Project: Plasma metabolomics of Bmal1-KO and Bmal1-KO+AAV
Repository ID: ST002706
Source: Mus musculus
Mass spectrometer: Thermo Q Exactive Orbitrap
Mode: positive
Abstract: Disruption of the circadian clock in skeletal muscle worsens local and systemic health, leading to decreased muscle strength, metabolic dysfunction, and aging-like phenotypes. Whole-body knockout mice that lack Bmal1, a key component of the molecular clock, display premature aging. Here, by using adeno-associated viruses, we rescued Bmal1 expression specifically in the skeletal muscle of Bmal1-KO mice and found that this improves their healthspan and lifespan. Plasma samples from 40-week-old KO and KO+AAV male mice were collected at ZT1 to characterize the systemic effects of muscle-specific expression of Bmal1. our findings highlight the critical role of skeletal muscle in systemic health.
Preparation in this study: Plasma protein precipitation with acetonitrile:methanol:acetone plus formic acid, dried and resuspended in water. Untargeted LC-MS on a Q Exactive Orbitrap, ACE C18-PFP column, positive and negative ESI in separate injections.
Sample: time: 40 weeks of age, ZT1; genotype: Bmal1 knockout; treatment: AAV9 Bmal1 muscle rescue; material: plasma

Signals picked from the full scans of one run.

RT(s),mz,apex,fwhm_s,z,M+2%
492,476.306,1.9e5,3,1,-
492,176.037,6.7e5,3,1,4
492,377.144,3.8e5,3,1,4
492,224.040,2.3e5,3,-,-
492,134.027,1.7e5,3,-,-
492,172.096,4.8e5,3,1,-
492,265.154,1.4e5,2,1,-
493,290.133,1.9e5,2,2,-
495,255.097,3.5e5,2,1,-
495,275.105,2.2e5,3,1,-
496,122.547,3.4e5,1,-,-
496,174.112,4.0e5,3,1,-
496,156.102,1.1e5,3,-,-
497,128.107,3.5e5,3,1,-
497,245.185,2.2e5,3,1,-
497,263.138,1.6e5,3,1,-
498,226.143,4.5e5,3,1,-
498,257.980,1.8e5,4,-,-
498,261.086,2.8e5,3,1,-
498,264.105,2.3e5,3,1,13
498,190.083,1.1e5,3,-,-
498,132.044,5.4e5,3,1,-
498,133.052,4.6e5,3,-,-
498,188.070,1.8e5,3,1,-
498,265.096,1.7e5,2,1,-
498,334.016,1.1e5,3,1,-
499,144.080,5.9e5,2,1,-
499,362.083,4.5e5,2,1,-
499,146.093,3.6e5,2,1,-
499,171.138,2.5e5,4,1,-
499,520.332,1.2e5,3,1,-
500,306.136,1.8e5,2,1,-
502,318.167,2.4e5,3,3,-
502,319.138,1.9e5,3,1,-
502,244.027,1.7e5,3,-,-
502,225.109,4.7e5,2,1,-
502,149.096,2.5e5,3,1,-
502,122.547,2.2e5,1,-,-
502,107.086,1.1e5,3,-,-
503,203.127,4.6e5,3,1,-
503,185.117,4.5e5,3,1,-
503,168.065,2.1e5,3,1,-
503,121.101,1.7e5,3,1,-
503,276.126,1.2e5,2,1,-
504,180.065,3.7e5,3,1,-
504,211.143,3.2e5,3,1,17
504,169.086,1.8e5,10,1,-
504,192.065,3.2e5,3,1,-
505,122.547,3.0e5,1,-,-
505,279.133,2.6e5,2,1,-
506,234.131,2.2e5,2,1,-
507,170.117,1.6e5,3,1,-
508,132.102,9.1e5,3,1,-
508,156.102,8.3e5,3,1,-
508,196.094,4.3e5,3,1,-
508,86.097,2.8e5,3,1,-
509,354.528,1.5e5,3,3,-
509,202.144,1.1e5,3,-,-
509,354.193,2.4e5,3,-,-
509,208.042,2.0e5,2,1,-
509,230.024,1.9e5,2,1,-
510,431.736,3.0e5,3,2,-
510,91.054,2.3e5,3,1,-
510,76.040,2.0e5,3,-,-
510,146.036,1.5e5,3,-,-
510,176.070,1.1e5,3,1,-
510,239.138,1.0e5,3,-,-
510,216.063,4.2e5,2,1,-
511,334.139,5.5e5,3,1,3
511,206.084,4.9e5,3,1,5
512,184.096,1.1e5,3,-,-
513,186.112,3.5e5,3,1,-
513,236.055,1.8e5,3,1,-
513,497.133,5.5e5,3,1,7
513,419.727,1.7e5,3,2,-
514,204.123,4.8e5,3,1,-
514,226.143,2.4e5,3,1,-
514,158.117,1.9e5,3,1,-
514,137.132,7.2e5,4,1,-
515,81.070,1.5e5,5,-,-
515,127.112,6.9e5,3,1,-
515,374.893,2.1e5,4,3,-
516,137.059,1.2e5,4,-,-
516,213.112,1.5e5,4,1,-
517,258.169,1.8e5,5,1,-
517,211.143,7.1e5,2,1,-
517,174.112,3.1e5,2,1,-
517,153.091,2.0e5,50,1,-
517,235.093,1.8e5,7,1,-
517,127.075,1.6e5,114,-,-
518,206.084,2.0e5,3,1,-
518,230.138,1.2e5,7,1,-
518,194.115,1.1e5,11,-,-
518,251.185,1.0e5,5,-,-
519,204.123,7.5e5,3,1,-
519,158.117,1.5e5,3,-,-
519,209.128,1.1e5,2,1,-
519,271.115,1.0e5,9,1,-
520,192.065,7.2e5,2,1,-
520,146.060,1.7e5,3,-,-
520,174.055,1.4e5,3,1,-
520,145.122,1.5e5,8,1,-
522,431.096,1.5e5,2,1,-
522,156.042,4.2e5,24,1,-
522,270.169,1.7e5,3,1,-
523,153.054,1.9e5,3,1,-
523,171.065,1.6e5,2,1,-
524,149.521,2.1e5,3,-,-
524,99.081,1.6e5,140,-,-
524,76.040,1.2e5,3,-,-
524,116.034,9.8e5,3,1,-
524,88.040,6.7e5,3,1,-
524,132.029,5.6e5,3,1,-
524,160.024,4.3e5,3,1,-
524,138.013,2.2e5,3,-,-
524,200.016,2.0e5,3,-,-
524,74.024,1.5e5,3,-,-
524,196.094,1.0e5,2,-,-
525,181.083,1.4e5,4,-,-
525,307.078,1.1e5,2,1,-
525,302.123,3.0e5,3,1,-
527,157.086,3.5e5,3,1,-
527,175.096,2.1e5,3,-,-
528,162.055,5.6e5,3,1,-
528,123.044,1.6e5,4,1,-
528,529.797,5.5e5,3,2,-
529,251.102,4.9e5,3,1,4
529,338.675,1.2e5,3,2,-
529,619.344,1.2e5,3,1,-
530,122.547,2.8e5,1,-,-
532,155.106,6.4e5,3,1,-
532,109.101,2.5e5,4,1,-
533,120.044,4.4e5,3,1,-
533,138.055,2.2e5,3,1,-
534,149.045,1.1e5,5,-,-
534,164.037,1.5e5,3,-,-
534,250.146,1.2e5,2,1,-
534,167.055,1.1e5,5,-,-
534,311.069,1.2e5,3,1,-
535,621.839,5.0e5,3,2,-
536,137.132,1.3e5,4,-,-
536,111.020,6.2e5,99,-,-
536,156.042,5.3e5,46,-,-
536,166.086,1.8e5,1,-,-
539,469.741,1.5e5,3,2,-
540,166.086,4.0e5,3,1,-
540,120.081,3.1e5,3,1,-
540,162.091,3.0e5,3,1,-
540,190.086,1.4e5,3,-,-
540,230.078,1.1e5,3,1,-
540,107.070,3.5e5,3,-,-
540,208.190,3.2e5,3,1,-
540,180.159,1.8e5,3,1,-
540,89.060,1.4e5,4,-,-
541,146.060,2.7e5,3,1,-
541,245.128,1.5e5,3,1,-
543,197.117,1.4e5,3,1,-
544,122.547,8.3e5,1,-,-
545,233.091,7.6e5,2,1,-
545,130.065,1.6e5,3,-,-
546,461.932,2.1e5,3,3,-
546,218.138,1.2e5,3,1,-
546,224.037,8.0e5,3,1,4
546,246.019,4.2e5,3,1,4
546,261.993,1.0e5,3,-,-
546,162.055,1.8e5,2,1,-
546,179.063,1.0e5,3,-,-
547,238.107,7.2e5,2,1,-
547,367.688,4.1e5,3,2,-
547,734.370,2.1e5,3,1,11
547,233.128,1.1e5,3,-,-
548,687.359,4.7e5,3,2,-
549,217.106,6.5e5,4,1,-
549,262.164,1.5e5,3,1,-
549,234.133,1.2e5,3,1,-
549,239.088,4.2e5,3,1,-
550,165.054,2.4e5,3,1,-
552,122.547,3.6e5,1,-,-
552,153.054,1.2e5,6,1,-
553,423.210,4.6e5,2,2,-
553,845.413,1.1e5,2,1,-
553,129.127,1.0e5,224,-,-
554,239.138,2.2e5,3,1,12
554,201.184,1.0e5,3,1,-
556,230.078,1.2e5,3,1,-
556,105.070,1.0e5,3,-,-
557,520.265,3.0e5,2,2,-
557,202.122,1.3e5,5,1,-
559,178.086,3.7e5,3,1,-
559,106.065,1.8e5,3,-,-
559,132.081,1.7e5,3,-,-
560,201.112,1.5e5,3,1,-
561,197.117,1.3e5,3,1,-
562,81.521,2.4e5,34,-,-
563,253.144,2.7e5,3,1,-
564,270.169,9.1e5,3,1,1
564,252.159,1.9e5,3,1,-
564,269.089,1.1e5,3,1,-
564,930.492,1.0e5,3,1,18
564,465.749,5.5e5,3,2,-
